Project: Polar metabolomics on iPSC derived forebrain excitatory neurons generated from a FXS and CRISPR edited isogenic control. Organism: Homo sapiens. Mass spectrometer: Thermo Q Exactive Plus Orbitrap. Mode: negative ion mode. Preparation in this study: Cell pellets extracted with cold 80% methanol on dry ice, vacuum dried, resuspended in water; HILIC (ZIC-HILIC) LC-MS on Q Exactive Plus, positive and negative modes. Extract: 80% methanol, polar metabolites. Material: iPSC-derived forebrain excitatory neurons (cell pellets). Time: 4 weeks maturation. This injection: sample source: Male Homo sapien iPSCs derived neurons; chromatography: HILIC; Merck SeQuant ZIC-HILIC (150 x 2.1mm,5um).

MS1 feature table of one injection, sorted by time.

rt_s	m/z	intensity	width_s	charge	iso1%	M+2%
110	535.546	4.3e4	9	1	42	-
111	418.777	2.3e5	6	2	42	-
111	834.530	1.4e5	7	-	-	-
111	404.761	1.4e5	7	2	51	-
111	489.278	1.3e5	10	1	32	-
111	861.549	1.1e5	6	-	-	-
111	858.525	1.1e5	4	-	-	-
111	859.534	1.0e5	6	-	-	-
111	860.543	9.6e4	7	-	-	-
111	392.762	9.5e4	9	2	43	-
111	405.769	8.4e4	6	2	41	-
112	507.370	6.1e4	11	1	30	-
112	423.421	4.4e4	7	-	-	-
112	535.401	3.8e4	4	-	-	-
112	465.468	3.5e4	6	-	-	-
112	577.447	3.2e4	10	-	-	-
112	479.484	3.2e4	10	-	-	-
113	309.174	1.9e5	9	1	21	-
113	808.515	1.7e5	9	1	42	-
113	393.769	1.7e5	6	2	47	-
113	738.509	1.3e5	10	-	-	-
113	776.562	1.2e5	7	-	-	-
113	379.753	1.1e5	6	-	-	-
113	353.200	8.8e4	10	1	33	38
113	758.499	8.4e4	6	-	-	-
113	451.453	7.3e4	10	1	37	-
113	211.097	6.7e4	13	-	-	-
113	403.753	5.5e4	3	-	-	-
113	407.390	4.4e4	7	-	-	-
113	653.302	4.3e4	10	-	-	-
113	306.111	3.5e4	11	-	-	-
113	333.171	2.3e5	9	1	22	-
113	409.405	1.1e5	9	1	24	-
113	479.375	7.6e4	10	-	-	-
113	313.079	5.8e4	11	-	-	-
113	341.270	5.7e4	16	-	-	-
113	321.211	5.5e4	7	-	-	-
113	563.433	4.3e4	9	-	-	-
113	395.390	3.8e4	10	-	-	-
113	381.231	3.6e4	9	-	-	-
113	323.189	3.6e4	11	-	-	-
113	577.593	3.3e4	6	-	-	-
113	365.197	3.3e4	9	-	-	-
114	165.040	2.1e5	14	-	-	-
114	742.541	2.1e5	19	1	44	-
114	239.060	1.5e5	14	-	-	-
114	369.301	1.4e5	9	1	26	-
114	317.139	1.3e5	7	-	-	-
114	714.509	1.2e5	14	-	-	-
114	717.528	1.1e5	11	-	-	-
114	367.358	9.0e4	9	-	-	-
114	561.453	6.7e4	9	-	-	-
114	284.114	6.1e4	6	-	-	-
114	319.229	5.8e4	9	-	-	-
114	565.448	5.4e4	10	-	-	-
114	341.180	5.4e4	10	-	-	-
114	381.374	4.9e4	9	-	-	-
114	397.226	4.2e4	10	-	-	-
114	305.216	4.1e4	16	-	-	-
114	437.437	3.5e4	11	-	-	-
114	596.335	1.4e5	11	1	39	-
114	277.185	1.1e5	10	-	-	-
114	314.247	1.0e5	6	-	-	-
114	291.200	1.0e5	11	-	-	-
114	564.345	9.3e4	9	1	52	-
114	688.493	6.6e4	14	1	56	-
114	329.249	4.9e4	10	-	-	-
114	559.437	4.7e4	9	-	-	-
114	380.255	4.6e4	7	-	-	-
114	547.283	3.7e4	9	-	-	-
114	333.153	3.5e4	9	-	-	-
114	323.169	3.4e4	7	-	-	-
114	698.514	3.2e4	10	-	-	-
114	352.286	3.1e4	7	-	-	-
116	768.554	1.8e5	11	-	-	-
116	286.215	1.3e5	10	-	-	-
116	223.028	9.0e4	16	-	-	-
116	325.311	6.6e4	10	-	-	-
116	305.249	6.6e4	16	-	-	-
116	167.107	6.2e4	10	-	-	-
116	70.816	6.0e4	9	-	-	-
116	255.211	5.5e4	4	-	-	-
116	599.501	4.9e4	7	-	-	-
116	535.522	1.7e5	10	1	37	-
116	543.442	1.1e5	11	1	44	-
116	429.374	7.7e4	9	-	-	-
116	299.149	7.0e4	14	-	-	-
116	562.521	6.6e4	11	1	48	-
116	474.404	5.4e4	7	-	-	-
116	315.137	5.3e4	9	-	-	-
116	508.474	5.3e4	7	-	-	-
116	309.153	5.2e4	7	-	-	-
116	307.158	5.0e4	10	-	-	-
116	534.490	5.0e4	7	-	-	-
116	540.272	4.4e4	9	-	-	-
116	522.490	4.3e4	7	-	-	-
116	341.306	4.0e4	10	-	-	-
116	686.478	3.8e4	9	-	-	-
116	314.168	3.4e4	7	-	-	-
116	550.521	3.4e4	7	-	-	-
116	367.214	3.4e4	11	-	-	-
117	269.249	2.6e5	14	1	21	-
117	283.111	1.9e5	9	-	-	-
117	282.252	1.7e5	23	-	-	-
117	217.073	1.0e5	9	-	-	-
117	279.127	1.0e5	6	-	-	-
117	147.055	1.0e5	6	-	-	-
117	327.164	7.4e4	7	-	-	-
117	149.035	7.1e4	7	-	-	-
117	100.003	6.0e4	10	-	-	-
117	673.482	2.5e5	20	1	58	-
117	580.340	1.3e5	10	1	41	-
117	697.292	1.1e5	9	1	45	-
117	242.220	1.1e5	11	-	-	-
117	388.156	1.0e5	11	1	25	-
117	399.158	7.0e4	9	-	-	-
117	267.233	5.6e4	11	-	-	-
117	695.466	3.7e4	14	-	-	-
118	842.556	2.5e5	13	1	55	-
118	844.571	2.3e5	11	1	35	-
118	716.525	2.2e5	16	-	-	-
118	868.572	1.7e5	13	1	48	-
118	870.587	1.6e5	14	-	-	-
118	312.161	1.6e5	7	-	-	-
118	279.233	1.3e5	20	-	-	-
118	243.116	1.3e5	6	-	-	-
118	295.228	1.1e5	11	-	-	-
118	816.540	1.0e5	6	-	-	-
118	252.074	9.5e4	10	-	-	-
118	700.529	8.2e4	10	-	-	-
118	291.160	7.5e4	10	-	-	-
118	297.280	7.4e4	10	-	-	-
118	287.106	7.2e4	9	-	-	-
118	278.177	6.9e4	9	-	-	-
118	283.229	5.3e4	11	-	-	-
119	239.201	1.8e5	9	-	-	-
119	563.553	9.5e4	11	-	-	-
119	697.481	8.3e4	11	1	53	-
119	264.161	6.4e4	10	-	-	-
119	419.257	5.7e4	11	-	-	-
119	449.151	5.2e4	10	-	-	-
119	346.177	3.9e4	11	-	-	-
119	283.147	3.7e4	7	-	-	-
119	327.254	3.5e4	13	-	-	-
119	225.222	3.5e4	7	-	-	-
120	795.560	2.8e5	24	-	-	-
120	303.233	2.0e5	19	1	27	-
120	225.186	1.7e5	8	-	-	-
120	305.189	1.3e5	10	-	-	-
120	307.204	1.3e5	9	-	-	-
120	241.144	1.2e5	13	-	-	-
120	311.223	1.2e5	11	-	-	-
120	255.215	1.1e5	12	-	-	-
120	247.170	8.3e4	7	-	-	-
120	331.264	7.7e4	23	-	-	-
120	285.243	5.8e4	7	-	-	-
120	255.255	5.2e4	4	-	-	-
120	242.176	4.9e4	10	-	-	-
120	301.129	4.7e4	16	-	-	-
120	341.233	4.6e4	7	-	-	-
120	431.229	4.2e4	6	-	-	-
120	307.264	3.8e4	10	-	-	-
120	645.451	1.8e5	14	1	44	-
120	307.192	9.9e4	10	-	-	-
120	257.212	9.6e4	14	-	-	-
120	298.247	7.7e4	11	-	-	-
120	250.158	6.8e4	4	-	-	-
120	251.202	6.3e4	10	-	-	-
120	643.435	6.0e4	14	-	-	-
120	333.280	5.1e4	17	-	-	-
120	325.238	4.8e4	10	-	-	-
120	647.618	4.7e4	10	-	-	-
120	648.469	4.1e4	7	-	-	-
120	572.482	4.0e4	11	-	-	-
120	339.254	3.9e4	9	-	-	-
121	249.186	2.3e5	9	-	-	-
121	239.129	1.5e5	14	-	-	-
121	272.231	1.1e5	7	-	-	-
121	699.497	1.0e5	10	-	-	-
121	275.165	9.0e4	10	-	-	-
121	94.040	8.8e4	7	-	-	-
121	282.281	8.5e4	13	-	-	-
121	246.100	6.0e4	3	-	-	-
121	229.181	5.9e4	8	-	-	-
121	229.072	5.0e4	4	-	-	-
122	285.207	1.2e5	16	-	-	-
122	556.305	1.0e5	11	1	40	-
122	479.160	8.7e4	7	-	-	-
122	558.321	6.8e4	9	-	-	-
122	263.165	5.8e4	14	-	-	-
122	619.435	5.6e4	9	-	-	-
122	349.144	4.3e4	11	-	-	-
122	297.207	3.8e4	7	-	-	-
122	675.489	3.7e4	9	-	-	-
122	378.167	3.6e4	6	-	-	-
123	265.157	1.9e5	10	-	-	-
123	362.173	1.9e5	9	-	-	-
123	134.894	1.5e5	23	-	-	-
123	207.139	1.4e5	14	-	-	-
123	313.239	1.4e5	14	-	-	-
123	195.138	1.3e5	13	-	-	-
123	385.166	1.3e5	10	1	40	-
123	311.150	7.9e4	13	-	-	-
123	251.142	7.4e4	10	-	-	-
123	268.068	6.3e4	7	-	-	-
123	276.160	5.5e4	11	-	-	-
123	357.150	5.0e4	9	-	-	-
123	299.223	4.7e4	10	-	-	-
123	257.176	4.4e4	14	-	-	-
123	231.175	4.2e4	11	-	-	-
123	352.322	3.8e4	10	-	-	-
123	343.169	3.8e4	4	-	-	-
123	554.326	2.1e5	11	-	-	-
123	671.466	2.1e5	15	1	49	-
123	255.197	1.3e5	10	-	-	-
123	283.155	1.3e5	13	-	-	-
123	283.192	1.2e5	8	-	-	-
123	233.155	9.8e4	15	-	-	-
123	239.165	9.1e4	11	-	-	-
123	646.615	7.7e4	14	-	-	-
123	556.340	5.7e4	6	-	-	-
123	251.165	5.6e4	11	-	-	-
123	295.155	5.6e4	14	-	-	-
123	267.197	5.5e4	16	-	-	-
123	325.166	4.8e4	13	-	-	-
123	421.155	4.0e4	6	-	-	-
123	299.141	3.8e4	9	-	-	-
123	399.238	3.4e4	6	-	-	-
124	197.154	2.3e5	13	-	-	-
124	263.142	2.1e5	7	-	-	-
124	221.154	1.8e5	17	-	-	-
124	78.957	1.5e5	6	-	-	-
124	182.046	1.4e5	10	-	-	-
124	108.032	1.3e5	29	-	-	-
124	241.072	1.3e5	10	-	-	-
124	158.054	1.3e5	10	-	-	-
124	241.181	1.2e5	11	-	-	-
124	238.085	1.1e5	7	-	-	-
124	197.083	1.0e5	13	-	-	-
124	99.044	9.8e4	30	-	-	-
124	285.134	9.0e4	14	-	-	-
124	131.043	9.0e4	9	-	-	-
124	281.140	7.9e4	10	-	-	-
124	239.068	7.7e4	9	-	-	-
124	224.057	7.5e4	6	-	-	-
124	255.160	7.4e4	10	-	-	-
124	299.202	7.0e4	11	-	-	-
124	97.028	6.6e4	10	-	-	-
124	254.116	6.4e4	11	-	-	-
124	271.095	6.3e4	4	-	-	-
124	265.121	5.8e4	9	-	-	-
124	270.112	5.6e4	9	-	-	-
124	242.068	5.4e4	14	-	-	-
124	329.234	5.1e4	11	-	-	-
124	616.472	1.6e5	13	-	-	-
124	327.218	6.0e4	16	-	-	-
124	254.249	4.7e4	14	-	-	-
124	524.300	3.7e4	11	-	-	-
126	531.330	2.3e5	11	1	18	-
126	223.134	1.7e5	13	-	-	-
126	236.142	1.6e5	8	-	-	-
126	401.160	1.5e5	9	-	-	-
126	183.138	1.2e5	13	-	-	-
126	233.561	1.2e5	9	2	44	-
126	256.101	1.0e5	9	-	-	-
126	119.049	9.4e4	6	-	-	-
126	255.124	8.3e4	14	-	-	-
126	555.329	6.9e4	11	-	-	-
126	401.088	5.7e4	9	-	-	-
126	297.171	5.6e4	9	-	-	-
126	285.171	4.7e4	17	-	-	-
126	271.191	4.6e4	14	-	-	-
126	221.118	4.5e4	10	-	-	-
126	250.190	4.5e4	10	-	-	-
126	359.208	4.5e4	9	-	-	-
126	351.184	4.1e4	4	-	-	-
126	568.055	1.5e5	14	-	-	-
126	468.461	1.2e5	6	-	-	-
126	647.466	1.2e5	27	-	-	-
126	249.126	7.7e4	6	-	-	-
126	504.310	5.6e4	11	-	-	-
126	480.275	4.0e4	4	-	-	-
126	341.197	3.8e4	9	-	-	-
127	502.297	2.5e5	11	1	34	-
127	211.133	1.9e5	14	-	-	-
127	174.980	1.8e5	11	-	-	-
127	117.033	1.6e5	9	-	-	-
127	219.102	1.2e5	10	-	-	-
127	143.070	8.8e4	10	-	-	-
127	113.060	8.3e4	27	-	-	-
127	243.196	8.2e4	11	-	-	-
127	299.186	7.0e4	10	-	-	-
127	269.176	6.0e4	13	-	-	-
127	552.113	1.6e5	10	1	39	-
127	468.453	1.4e5	7	-	-	-
127	420.069	1.4e5	11	-	-	-
127	251.129	1.2e5	14	-	-	-
127	467.796	1.0e5	7	-	-	-
127	499.110	1.0e5	6	-	-	-
127	227.165	8.7e4	14	-	-	-
127	268.095	5.4e4	13	-	-	-
127	250.085	4.4e4	4	-	-	-
127	599.322	4.2e4	11	-	-	-
127	506.325	3.9e4	13	-	-	-
127	315.181	3.5e4	9	-	-	-
127	367.064	3.4e4	7	-	-	-
127	333.156	3.3e4	7	-	-	-
127	301.202	3.2e4	10	-	-	-
128	417.156	2.2e5	10	1	25	-
128	78.958	2.2e5	9	-	-	-
128	527.298	2.0e5	10	-	-	-
128	266.140	1.2e5	7	-	-	-
128	524.278	7.7e4	24	-	-	-
128	315.254	7.0e4	13	-	-	-
128	226.181	6.9e4	10	-	-	-
128	490.111	6.8e4	13	-	-	-
128	236.078	6.2e4	6	-	-	-
128	301.166	5.7e4	13	-	-	-
128	271.155	5.0e4	11	-	-	-
128	331.176	4.1e4	7	-	-	-
128	294.111	3.9e4	4	-	-	-
129	617.475	6.2e4	16	-	-	-
129	679.217	4.8e4	11	-	-	-
130	213.149	1.8e5	13	-	-	-
130	225.149	1.5e5	15	-	-	-
130	237.113	1.1e5	9	-	-	-
130	267.160	1.0e5	11	-	-	-
130	181.053	9.0e4	11	-	-	-
130	329.190	7.2e4	7	-	-	-
130	101.023	7.2e4	10	-	-	-
130	169.123	7.1e4	27	-	-	-
130	142.050	6.4e4	6	-	-	-
130	222.113	6.1e4	4	-	-	-
130	249.032	5.9e4	7	-	-	-
130	243.160	4.6e4	13	-	-	-
130	281.151	4.6e4	27	-	-	-
130	266.152	4.3e4	6	-	-	-
130	297.135	3.6e4	17	-	-	-
130	582.342	1.8e5	10	-	-	-
130	584.357	1.2e5	11	-	-	-
130	365.140	9.0e4	14	-	-	-
130	644.503	4.7e4	21	-	-	-
130	569.056	3.6e4	13	-	-	-
131	117.020	2.7e5	22	-	-	-
131	98.035	1.6e5	30	-	-	-
131	94.040	1.6e5	27	-	-	-
131	176.057	1.5e5	22	-	-	-
131	160.070	1.2e5	20	-	-	-
131	187.073	1.2e5	22	-	-	-
131	273.135	1.2e5	14	-	-	-
131	119.035	1.1e5	20	-	-	-
131	604.327	1.1e5	13	1	33	-
131	100.003	1.0e5	30	-	-	-
131	235.134	9.9e4	14	-	-	-
131	127.075	9.0e4	6	-	-	-
131	257.139	7.1e4	21	-	-	-
131	231.100	7.0e4	6	-	-	-
131	126.030	6.9e4	6	-	-	-
131	220.101	6.1e4	5	-	-	-
131	245.115	5.0e4	9	-	-	-
131	256.120	4.7e4	6	-	-	-
132	435.251	1.1e5	13	-	-	-
132	476.278	9.2e4	10	-	-	-
132	287.223	6.5e4	11	-	-	-
132	255.066	5.5e4	7	-	-	-
132	474.285	4.8e4	16	-	-	-
132	581.329	4.8e4	10	-	-	-
132	437.267	4.5e4	10	-	-	-
132	454.114	3.7e4	9	-	-	-
133	450.263	2.4e5	10	-	-	-
133	177.091	2.0e5	13	-	-	-
133	227.092	1.9e5	11	-	-	-
133	199.133	1.8e5	17	-	-	-
133	223.110	1.4e5	8	-	-	-
133	409.236	1.2e5	10	1	25	-
133	221.094	1.1e5	7	-	-	-
133	209.082	8.2e4	14	-	-	-
133	229.144	7.3e4	10	-	-	-
133	241.121	5.5e4	23	-	-	-
133	295.228	4.1e4	19	-	-	-
133	583.345	4.9e4	9	-	-	-
133	265.121	4.3e4	17	-	-	-
133	480.309	3.8e4	14	-	-	-
133	642.488	3.3e4	17	-	-	-
134	155.070	1.9e5	11	-	-	-
134	155.107	1.3e5	29	-	-	-
134	165.091	1.3e5	39	-	-	-
134	241.108	1.1e5	20	-	-	-
134	227.129	1.1e5	13	-	-	-
134	453.282	1.1e5	11	-	-	-
134	149.054	9.4e4	65	-	-	-
134	167.107	9.3e4	30	-	-	-
134	236.124	3.5e4	11	-	-	-
134	580.327	1.3e5	10	-	-	-
134	391.225	3.2e4	19	-	-	-
136	193.086	1.8e5	17	-	-	-
136	115.050	1.6e5	29	-	-	-
136	115.014	1.2e5	19	-	-	-
136	212.057	1.1e5	72	-	-	-
136	76.987	8.5e4	7	-	-	-
